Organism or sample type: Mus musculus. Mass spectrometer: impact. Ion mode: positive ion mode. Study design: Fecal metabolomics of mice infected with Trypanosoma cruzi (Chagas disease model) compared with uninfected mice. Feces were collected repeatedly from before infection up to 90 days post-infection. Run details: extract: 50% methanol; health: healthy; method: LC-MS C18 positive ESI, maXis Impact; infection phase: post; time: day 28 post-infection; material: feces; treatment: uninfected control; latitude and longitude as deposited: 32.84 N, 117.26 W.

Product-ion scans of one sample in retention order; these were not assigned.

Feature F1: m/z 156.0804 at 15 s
* 110.0759 | 100
* 83.0663 | 46
* 93.0501 | 23
* 82.0587 | 20
* 81.0503 | 11
* 142.9890 | 8
* 111.0778 | 7
* 95.0678 | 6
* 111.0592 | 4

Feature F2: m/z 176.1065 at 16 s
* 70.0715 | 100
* 113.0761 | 43
* 98.0651 | 17
* 116.0749 | 10
* 159.0790 | 10
* 114.0592 | 8
* 130.1017 | 7
* 87.0493 | 6
* 71.0742 | 6
* 86.0651 | 5

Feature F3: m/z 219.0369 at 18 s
* 162.9979 | 100
* 190.9926 | 58
* 144.9873 | 43
* 119.0233 | 37
* 129.0078 | 33
* 101.0137 | 32
* 126.9777 | 31
* 147.0186 | 31
* 164.9966 | 29
* 163.9995 | 22
* 200.9769 | 22
* 154.9728 | 18
* 84.9653 | 18
* 131.0231 | 17
* 192.9913 | 16
* 172.9831 | 15
* 108.9672 | 15
* 161.0331 | 14
* 143.0229 | 14
* 146.9856 | 12
* 182.9669 | 11
* 135.0033 | 11
* 113.0126 | 11
* 153.0128 | 10
* 116.9930 | 9
* 138.9774 | 9
* 191.9931 | 9
* 137.0330 | 9
* 98.9834 | 8
* 181.0086 | 8
* 128.9757 | 8
* 145.9890 | 7
* 127.9781 | 7
* 155.0207 | 6
* 149.0163 | 6
* 173.0352 | 5

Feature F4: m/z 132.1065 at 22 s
* 86.1021 | 100
* 86.9985 | 38
* 84.9648 | 37
* 105.0082 | 25
* 84.0872 | 16
* 69.0772 | 11
* 68.9880 | 10
* 96.9939 | 9
* 70.0742 | 8
* 87.1058 | 8
* 123.0165 | 7
* 132.1048 | 7
* 102.9749 | 6
* 107.0079 | 6
* 106.0087 | 6
* 119.0255 | 6
* 88.0027 | 5

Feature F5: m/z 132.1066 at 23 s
* 86.1021 | 100
* 86.9969 | 16
* 84.0870 | 15
* 105.0082 | 13
* 69.0760 | 12
* 84.9637 | 8
* 68.9891 | 7
* 107.0052 | 6
* 123.0191 | 5

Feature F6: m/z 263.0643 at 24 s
* 132.1068 | 100
* 86.1020 | 98
* 190.9918 | 51
* 147.0179 | 50
* 155.0225 | 48
* 129.0082 | 42
* 173.0328 | 39
* 101.0137 | 36
* 119.0234 | 30
* 98.9804 | 27
* 162.9983 | 24
* 161.0346 | 23
* 143.0222 | 23
* 218.9872 | 20
* 84.0867 | 19
* 116.9910 | 19
* 145.0397 | 17
* 192.9926 | 17
* 113.0137 | 17
* 131.0242 | 17
* 191.9930 | 16
* 171.0207 | 15
* 263.0637 | 14
* 185.0335 | 13
* 84.9652 | 12
* 157.0403 | 12
* 172.9799 | 11
* 206.9710 | 11
* 167.0260 | 11
* 188.9551 | 10
* 200.9771 | 10
* 149.0313 | 10
* 153.0110 | 10
* 160.9662 | 10
* 189.0260 | 9
* 154.9732 | 9

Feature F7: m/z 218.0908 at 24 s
* 162.9985 | 100
* 163.9995 | 36
* 144.9882 | 32
* 190.9927 | 28
* 126.9772 | 27
* 84.9643 | 25
* 129.0079 | 23
* 147.0181 | 19
* 101.0139 | 19
* 131.0234 | 17
* 119.0235 | 16
* 135.0028 | 14
* 161.0351 | 14
* 191.9937 | 13
* 154.9728 | 13
* 143.0231 | 12
* 145.9883 | 12
* 142.0399 | 12
* 153.0153 | 12
* 182.9692 | 11
* 86.1019 | 11
* 189.0403 | 11
* 200.9769 | 11
* 113.0138 | 11
* 164.9958 | 10
* 149.0332 | 10
* 172.0863 | 10
* 84.0872 | 10
* 171.0294 | 10
* 105.0074 | 9
* 137.0345 | 9
* 173.0334 | 8
* 108.9675 | 8
* 126.0285 | 8
* 138.9769 | 8
* 84.0504 | 8

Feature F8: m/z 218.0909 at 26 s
* 162.9981 | 100
* 84.9656 | 47
* 190.9938 | 40
* 163.9990 | 37
* 144.9884 | 34
* 147.0192 | 32
* 154.9713 | 28
* 86.1034 | 26
* 101.0141 | 26
* 143.0239 | 25
* 119.0233 | 25
* 153.0129 | 21
* 129.0079 | 21
* 191.9942 | 20
* 126.9775 | 19
* 172.9810 | 18
* 161.0315 | 17
* 189.0414 | 17
* 170.0340 | 16
* 164.9957 | 15
* 84.0859 | 15
* 98.9818 | 15
* 145.9886 | 14
* 172.0979 | 14
* 113.0124 | 14
* 160.0518 | 13
* 131.0225 | 13
* 200.9755 | 13
* 116.9938 | 12
* 142.0404 | 12
* 182.9643 | 12
* 154.0905 | 12
* 135.0005 | 11
* 148.0248 | 11
* 181.0117 | 10
* 152.0253 | 10

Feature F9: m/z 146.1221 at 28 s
* 84.0867 | 100
* 100.1171 | 80
* 84.0499 | 34
* 85.0944 | 23
* 84.9663 | 17
* 128.0541 | 10
* 86.1021 | 8
* 70.0712 | 8
* 88.9958 | 6
* 86.9850 | 5
* 96.9915 | 5
* 67.0617 | 5
* 102.0610 | 5
* 102.9770 | 5
* 105.0072 | 5

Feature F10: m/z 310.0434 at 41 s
* 238.0053 | 100
* 219.9954 | 57
* 256.0154 | 41
* 201.9858 | 16
* 220.9972 | 8
* 162.0600 | 8
* 86.1013 | 6
* 136.0783 | 6
* 239.0080 | 5
* 264.0386 | 5
* 236.0466 | 5
* 162.0227 | 4
* 250.0215 | 4
* 257.0218 | 4

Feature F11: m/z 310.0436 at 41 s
* 238.0058 | 100
* 219.9949 | 59
* 256.0160 | 43
* 201.9851 | 14
* 162.0584 | 7
* 239.0090 | 6
* 162.0243 | 6
* 98.9805 | 5
* 254.0540 | 5
* 178.0551 | 5
* 136.0794 | 5
* 250.0246 | 4
* 84.9659 | 4
* 264.0358 | 4
* 222.0297 | 4

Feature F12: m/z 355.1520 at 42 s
* 162.0584 | 100
* 132.1071 | 95
* 86.1021 | 69
* 238.0050 | 23
* 219.9955 | 23
* 208.0477 | 17
* 256.0157 | 14
* 163.0624 | 10
* 254.0351 | 9
* 87.1037 | 8
* 134.0620 | 7
* 134.0499 | 6
* 133.1107 | 6
* 199.0434 | 6
* 149.0159 | 6
* 264.0382 | 5
* 206.0487 | 5
* 239.0121 | 5
* 236.0381 | 4
* 98.9810 | 4
* 131.0057 | 4
* 162.0264 | 4

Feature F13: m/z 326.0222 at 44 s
* 254.0352 | 100
* 238.0057 | 66
* 236.0273 | 47
* 200.0069 | 45
* 219.9954 | 38
* 162.0577 | 31
* 218.0161 | 30
* 256.0137 | 23
* 207.9727 | 23
* 253.9751 | 20
* 235.9657 | 19
* 280.0110 | 16
* 204.0420 | 16
* 110.0755 | 16
* 178.0543 | 14
* 324.1943 | 13
* 208.0295 | 11
* 270.0359 | 9
* 132.1076 | 9
* 86.1027 | 9
* 209.9872 | 9
* 156.0770 | 8
* 225.9888 | 8
* 252.0069 | 8
* 238.0578 | 8
* 249.9839 | 8
* 134.0652 | 8
* 213.0486 | 8
* 255.0382 | 8
* 177.0575 | 8
* 192.0580 | 8
* 219.0230 | 8
* 226.0407 | 7
* 298.0303 | 7
* 229.0287 | 7
* 221.9415 | 7

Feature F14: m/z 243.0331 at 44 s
* 162.0592 | 100
* 134.0645 | 20
* 150.0598 | 12
* 116.0546 | 10
* 163.0623 | 10
* 208.0369 | 9
* 144.0505 | 8
* 190.0236 | 8
* 151.0639 | 7
* 236.0263 | 7
* 188.0370 | 5
* 106.0702 | 5
* 164.0385 | 4
* 194.0373 | 4
* 226.0410 | 4

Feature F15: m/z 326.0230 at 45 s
* 254.0365 | 100
* 238.0060 | 83
* 236.0275 | 47
* 218.0149 | 45
* 219.9963 | 45
* 162.0590 | 41
* 200.0064 | 40
* 256.0161 | 35
* 207.9755 | 25
* 235.9681 | 25
* 280.0155 | 23
* 253.9797 | 18
* 264.0364 | 15
* 110.0762 | 15
* 270.0325 | 14
* 324.1972 | 13
* 255.0445 | 13
* 254.9812 | 11
* 156.0836 | 11
* 208.0310 | 10
* 122.0750 | 9
* 201.9864 | 9
* 208.0119 | 9
* 84.0863 | 8
* 262.0071 | 8
* 233.9848 | 8
* 86.1026 | 7
* 238.0576 | 7
* 252.0210 | 7
* 213.0484 | 7
* 237.9767 | 7
* 224.0094 | 7
* 279.1734 | 7
* 190.0192 | 7
* 132.1052 | 7
* 134.0654 | 7

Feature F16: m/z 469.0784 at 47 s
* 246.0400 | 100
* 264.0379 | 50
* 162.0587 | 14
* 367.0431 | 13
* 247.0427 | 13
* 265.0399 | 13
* 208.0492 | 10
* 266.0361 | 7
* 365.0634 | 5
* 368.0495 | 4
* 306.0478 | 4

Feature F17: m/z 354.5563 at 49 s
* 162.0589 | 100
* 238.0057 | 45
* 208.0473 | 40
* 132.1066 | 38
* 86.1021 | 23
* 219.9961 | 20
* 256.0137 | 19
* 199.0448 | 16
* 163.0616 | 13
* 254.0359 | 10
* 280.0188 | 8
* 264.0397 | 7
* 150.0598 | 7
* 98.9793 | 7
* 201.9844 | 7
* 239.0076 | 6
* 178.0554 | 5
* 134.0637 | 5
* 149.0167 | 5
* 185.0482 | 5
* 110.0771 | 5
* 217.0512 | 5
* 221.0000 | 5
* 164.0387 | 4
* 194.0547 | 4
* 262.0085 | 4

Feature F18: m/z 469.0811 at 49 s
* 246.0403 | 100
* 264.0373 | 31
* 162.0594 | 16
* 247.0427 | 14
* 265.0396 | 11
* 208.0483 | 9
* 367.0426 | 8
* 240.0465 | 5
* 365.0625 | 5

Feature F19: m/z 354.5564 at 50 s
* 162.0587 | 100
* 238.0051 | 50
* 208.0480 | 46
* 219.9941 | 33
* 256.0159 | 30
* 199.0446 | 23
* 132.1057 | 22
* 86.1023 | 17
* 163.0615 | 11
* 254.0358 | 8
* 185.0476 | 7
* 172.0119 | 6
* 280.0185 | 6
* 98.9806 | 6
* 150.0588 | 6
* 134.0634 | 5
* 110.0771 | 5
* 201.9823 | 5
* 236.0272 | 5
* 220.9989 | 4
* 298.0259 | 4
* 218.0172 | 4
* 149.0194 | 4

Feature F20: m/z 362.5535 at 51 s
* 162.0594 | 100
* 238.0051 | 45
* 178.0547 | 42
* 254.0372 | 30
* 208.0473 | 27
* 150.0580 | 19
* 270.0310 | 18
* 219.9968 | 18
* 199.0451 | 17
* 134.0672 | 17
* 256.0142 | 17
* 280.0170 | 14
* 301.9956 | 13
* 162.0234 | 12
* 204.0311 | 11
* 226.0461 | 11
* 320.0060 | 10
* 253.9764 | 10
* 130.0906 | 9
* 218.0153 | 9
* 236.0134 | 9
* 244.0247 | 8
* 216.0409 | 8
* 207.0394 | 8
* 200.0052 | 7
* 229.0246 | 7
* 147.1172 | 7
* 296.0111 | 7
* 136.0684 | 6
* 189.0389 | 6
* 237.0171 | 6
* 187.1440 | 6
* 190.0208 | 6
* 209.0384 | 6
* 246.0302 | 6
* 302.9976 | 6

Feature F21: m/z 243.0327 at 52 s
* 162.0593 | 100
* 134.0646 | 22
* 208.0316 | 13
* 190.0221 | 10
* 163.0635 | 10
* 144.0492 | 10
* 116.0548 | 9
* 150.0592 | 6
* 226.0429 | 6
* 172.0119 | 6
* 151.0639 | 6
* 236.0258 | 4
* 164.0377 | 4

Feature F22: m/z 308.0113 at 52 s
* 238.0056 | 100
* 219.9959 | 60
* 256.0162 | 39
* 201.9846 | 13
* 239.0090 | 6
* 162.0601 | 4

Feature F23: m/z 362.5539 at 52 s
* 162.0592 | 100
* 238.0048 | 51
* 208.0502 | 47
* 178.0525 | 36
* 254.0367 | 25
* 301.9919 | 23
* 219.9949 | 21
* 200.0336 | 20
* 150.0598 | 15
* 199.0431 | 15
* 256.0143 | 14
* 280.0151 | 14
* 204.0322 | 13
* 236.0242 | 12
* 209.0391 | 12
* 200.0035 | 12
* 134.0647 | 12
* 218.0202 | 11
* 163.0647 | 11
* 222.0290 | 11
* 151.0676 | 10
* 320.0039 | 10
* 226.0401 | 9
* 270.0312 | 9
* 162.0257 | 9
* 252.0247 | 9
* 235.9678 | 8
* 207.0439 | 7
* 216.0430 | 7
* 130.0888 | 7
* 190.0294 | 7
* 144.0479 | 7
* 84.0884 | 7
* 235.9963 | 7
* 277.9809 | 6
* 120.0833 | 6

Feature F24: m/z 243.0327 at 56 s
* 162.0589 | 100
* 134.0646 | 16
* 208.0324 | 14
* 190.0215 | 11
* 163.0627 | 9
* 144.0496 | 9
* 116.0540 | 6
* 172.0104 | 6
* 226.0426 | 6
* 151.0636 | 6
* 236.0260 | 5
* 238.0055 | 5

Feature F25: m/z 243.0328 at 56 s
* 162.0590 | 100
* 134.0646 | 20
* 208.0324 | 14
* 163.0627 | 11
* 144.0493 | 10
* 116.0538 | 10
* 226.0421 | 10
* 190.0221 | 9
* 236.0267 | 6
* 238.0040 | 4
* 151.0628 | 4
* 218.0157 | 4

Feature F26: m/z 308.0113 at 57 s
* 238.0055 | 100
* 219.9953 | 61
* 256.0162 | 41
* 201.9845 | 15
* 239.0094 | 7
* 220.9987 | 4

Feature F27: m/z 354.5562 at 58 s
* 162.0592 | 100
* 208.0472 | 53
* 238.0047 | 34
* 199.0435 | 24
* 219.9941 | 22
* 256.0154 | 11
* 254.0355 | 10
* 134.0642 | 10
* 163.0626 | 10
* 190.0370 | 7
* 185.0452 | 6
* 239.0088 | 6
* 280.0147 | 6
* 218.0150 | 5
* 236.0280 | 4
* 226.0417 | 4
* 149.0160 | 4

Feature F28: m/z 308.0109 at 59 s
* 238.0058 | 100
* 219.9954 | 63
* 256.0157 | 40
* 201.9853 | 13
* 239.0076 | 8
* 221.0004 | 4

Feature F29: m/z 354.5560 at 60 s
* 162.0594 | 100
* 208.0485 | 57
* 238.0051 | 38
* 199.0433 | 33
* 219.9971 | 20
* 256.0156 | 13
* 254.0355 | 11
* 185.0479 | 7
* 236.0270 | 7
* 163.0621 | 7
* 134.0642 | 5
* 200.0066 | 5
* 190.0371 | 5
* 280.0168 | 4
* 201.9867 | 4

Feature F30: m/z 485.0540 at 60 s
* 383.0212 | 100
* 246.0407 | 97
* 238.0061 | 69
* 262.0352 | 64
* 401.0310 | 48
* 280.0165 | 44
* 245.0340 | 36
* 219.9943 | 31
* 256.0166 | 30
* 384.0244 | 24
* 365.0108 | 15
* 247.0437 | 15
* 262.0050 | 14
* 162.0589 | 14
* 298.0244 | 13
* 200.0366 | 13
* 261.1506 | 11
* 402.0319 | 11
* 178.0542 | 11
* 150.0612 | 10
* 263.0370 | 9
* 239.0090 | 9
* 86.1013 | 8
* 281.0197 | 8
* 425.0322 | 8
* 186.0198 | 7
* 254.0380 | 6
* 381.0446 | 6
* 399.0492 | 6
* 224.0182 | 5
* 201.0404 | 5
* 263.1163 | 4
* 332.0216 | 4
* 262.1450 | 4
* 242.0279 | 4
* 355.0269 | 4

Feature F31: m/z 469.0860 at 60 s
* 246.0405 | 100
* 162.0594 | 17
* 208.0486 | 11
* 247.0433 | 11
* 199.0442 | 6
* 264.0384 | 6

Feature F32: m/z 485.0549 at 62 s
* 246.0400 | 100
* 383.0207 | 94
* 262.0358 | 57
* 401.0327 | 57
* 238.0067 | 53
* 280.0151 | 39
* 219.9955 | 30
* 245.0314 | 29
* 256.0160 | 28
* 384.0205 | 24
* 262.0062 | 19
* 162.0605 | 17
* 247.0435 | 14
* 261.1458 | 13
* 365.0088 | 13
* 402.0352 | 12
* 173.0489 | 11
* 381.0412 | 10
* 355.0240 | 10
* 298.0269 | 9
* 242.0294 | 8
* 200.0366 | 8
* 281.0182 | 7
* 186.0200 | 7
* 263.0392 | 7
* 98.9812 | 7
* 229.0357 | 7
* 443.0419 | 7
* 236.0249 | 6
* 425.0314 | 6
* 239.0083 | 5
* 254.0459 | 5
* 150.0606 | 5
* 302.0084 | 5
* 217.0374 | 5
* 266.0298 | 5

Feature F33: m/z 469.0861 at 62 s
* 246.0405 | 100
* 162.0591 | 14
* 247.0439 | 14
* 208.0491 | 11
* 199.0438 | 5
* 230.0423 | 4
* 264.0385 | 4

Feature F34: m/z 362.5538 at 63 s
* 162.0593 | 100
* 238.0077 | 39
* 208.0488 | 38
* 178.0542 | 32
* 254.0363 | 31
* 150.0598 | 28
* 199.0439 | 22
* 219.9966 | 21
* 236.0262 | 21
* 256.0156 | 15
* 134.0641 | 15
* 200.0328 | 15
* 190.0235 | 12
* 204.0321 | 11
* 218.0159 | 11
* 185.0432 | 10
* 320.0029 | 10
* 163.0631 | 9
* 207.0391 | 9
* 209.0425 | 9
* 280.0148 | 9
* 216.0455 | 8
* 200.0044 | 8
* 301.9964 | 7
* 226.0426 | 7
* 252.0257 | 7
* 201.9877 | 7
* 270.0309 | 6
* 136.0437 | 6
* 186.0382 | 6
* 120.0861 | 5
* 187.1491 | 5
* 161.0529 | 5
* 162.0234 | 5
* 255.0389 | 5
* 239.0175 | 5

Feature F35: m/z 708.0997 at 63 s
* 425.0317 | 100
* 383.0198 | 88
* 443.0429 | 71
* 401.0325 | 68
* 280.0166 | 56
* 485.0530 | 32
* 384.0251 | 25
* 298.0268 | 21
* 426.0329 | 21
* 444.0448 | 17
* 262.0059 | 15
* 381.0437 | 14
* 402.0312 | 12
* 365.0103 | 11
* 399.0531 | 10
* 243.0308 | 10
* 238.0054 | 9
* 340.0346 | 8
* 162.0581 | 7
* 246.0365 | 7
* 266.0253 | 7
* 256.0167 | 6
* 486.0602 | 6
* 264.0410 | 6
* 178.0537 | 5
* 316.0413 | 5
* 427.0425 | 5
* 385.0197 | 5
* 366.0157 | 5
* 353.0318 | 4
* 469.0712 | 4

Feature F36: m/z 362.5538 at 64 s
* 162.0601 | 100
* 208.0483 | 27
* 238.0056 | 26
* 254.0369 | 24
* 178.0550 | 23
* 199.0435 | 20
* 219.9942 | 20
* 150.0590 | 18
* 236.0278 | 17
* 200.0330 | 16
* 256.0146 | 12
* 218.0168 | 11
* 320.0040 | 11
* 301.9963 | 10
* 120.0872 | 9
* 200.0058 | 9
* 134.0651 | 9
* 136.0660 | 8
* 204.0346 | 7
* 162.0231 | 7
* 209.0359 | 7
* 190.0217 | 6
* 226.0412 | 6
* 151.0634 | 6
* 216.0427 | 6
* 163.0644 | 6
* 253.9790 | 5
* 185.0467 | 5
* 166.0899 | 5
* 152.0743 | 5
* 280.0157 | 5
* 252.0235 | 5
* 144.0481 | 4
* 239.0108 | 4

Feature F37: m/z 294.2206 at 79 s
* 206.1208 | 100
* 107.0547 | 32
* 72.0873 | 15
* 207.1230 | 11
* 277.1932 | 11
* 149.0639 | 11
* 120.0852 | 10
* 136.0811 | 8
* 294.2174 | 4

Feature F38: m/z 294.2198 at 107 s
* 222.0123 | 100
* 204.0002 | 91
* 120.0858 | 31
* 206.1215 | 28
* 240.0196 | 26
* 107.0549 | 13
* 185.9910 | 11
* 205.0047 | 10
* 223.0127 | 8
* 84.0845 | 5
* 149.0643 | 4

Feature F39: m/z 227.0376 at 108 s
* 146.0637 | 100
* 128.0553 | 31
* 220.0314 | 21
* 118.0704 | 10
* 135.0668 | 8
* 184.0102 | 8
* 147.0663 | 8
* 184.9727 | 8
* 117.0619 | 7
* 192.0533 | 7
* 183.0494 | 7
* 91.0595 | 6
* 174.9887 | 5
* 129.0543 | 5
* 145.0581 | 5
* 202.0212 | 5
* 84.9659 | 5
* 170.9676 | 4
* 144.0475 | 4
* 158.9970 | 4
* 132.0889 | 4
* 156.9744 | 4

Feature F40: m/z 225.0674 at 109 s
* 146.0647 | 100
* 134.0648 | 45
* 128.0540 | 33
* 120.0849 | 26
* 103.0613 | 10
* 84.0868 | 10
* 202.0209 | 7
* 118.0684 | 7
* 107.0540 | 7
* 192.0536 | 6
* 184.9745 | 6
* 130.0711 | 6
* 220.0303 | 5
* 148.0466 | 5
* 143.0752 | 5
* 105.0751 | 5
* 147.0681 | 5
* 174.9894 | 5
* 120.0499 | 4
* 149.0298 | 4
* 183.0501 | 4
